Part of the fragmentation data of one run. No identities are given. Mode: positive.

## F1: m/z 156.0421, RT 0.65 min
strong (>30%): 156.0422 131.9742 113.9637 90.9477 72.9374
medium (5-30%): 132.9762 130.0629 115.9641 114.9654 108.9583 74.0967
weak (<5%): 142.9671 133.9746 132.9585 130.8920 106.9553 102.9480 74.9379 73.9378

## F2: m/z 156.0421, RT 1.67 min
strong (>30%): 156.0421 131.9742 113.9637 72.9374
medium (5-30%): 130.0629 115.9639 108.9579 90.9477 74.0968
weak (<5%): 142.9667 132.9758 132.9589 114.9661 73.9377 54.0204 53.9396

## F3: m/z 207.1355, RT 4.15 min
strong (>30%): 84.9597
medium (5-30%): 207.1359 149.0599 143.9966 125.9863 120.9812 102.9703
weak (<5%): 162.0076 116.0532 97.9430 83.0504 60.0719 55.9232

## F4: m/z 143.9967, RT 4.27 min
strong (>30%): 122.0192 84.9598 79.0180
medium (5-30%): 121.9661 120.9807 120.0235 102.9702 97.0076 88.0232 56.9652
weak (<5%): 134.0125 70.0128

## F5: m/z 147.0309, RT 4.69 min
strong (>30%): 124.0150
medium (5-30%): 142.0257 123.9644 122.0193
weak (<5%): 147.0311 97.0077 64.9275

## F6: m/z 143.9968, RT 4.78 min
strong (>30%): 122.0193 88.0232 84.9598 79.0181
medium (5-30%): 121.9662 120.9809 120.0235 102.9702 97.0077 56.9653
weak (<5%): 134.0126 104.0086 97.0286 70.0128 62.9295 60.9581

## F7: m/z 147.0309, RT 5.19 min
strong (>30%): 124.0150 123.9644
medium (5-30%): 142.0254 122.0193 97.0075 64.9276
weak (<5%): 147.0310 105.9538 102.9893

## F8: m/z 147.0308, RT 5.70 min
strong (>30%): 124.0150 123.9644
medium (5-30%): 142.0255 122.0192 64.9275
weak (<5%): 147.0312 105.9538 97.0076

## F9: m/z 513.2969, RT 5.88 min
strong (>30%): 490.2846 472.2742
medium (5-30%): 491.2878 473.2789 454.2602 446.2954 428.2833 427.2472
weak (<5%): 508.2958 489.2538 426.2321 425.2320

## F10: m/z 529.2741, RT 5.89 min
strong (>30%): 488.2482 470.2353 426.2480 424.2291
medium (5-30%): 489.2478 471.2426 442.2424 425.2404 425.1767 260.0502 119.8668 115.0185
weak (<5%): 50.9085

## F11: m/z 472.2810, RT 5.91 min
strong (>30%): 472.2771
medium (5-30%): 454.2615 446.2945 428.2851
weak (<5%): 464.3047 455.2685 447.2977 429.2865 426.2271 425.2302 410.2709 196.1503

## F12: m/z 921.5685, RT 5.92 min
strong (>30%): 488.2459 470.2346 462.2672 444.2563 426.2458 424.2303
medium (5-30%): 903.5541 797.5655 545.2642 501.2771 489.2503 487.2515 476.2451 471.2400 442.2430 425.2360 422.2143 420.1979
weak (<5%): 698.9764 425.1804 414.3806 341.2827

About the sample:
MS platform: Q Exactive
Run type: standard
Method: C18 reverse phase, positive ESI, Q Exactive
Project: ONR Primary Bile acids
Tags: GNPS, Metabolomics, Bile acids
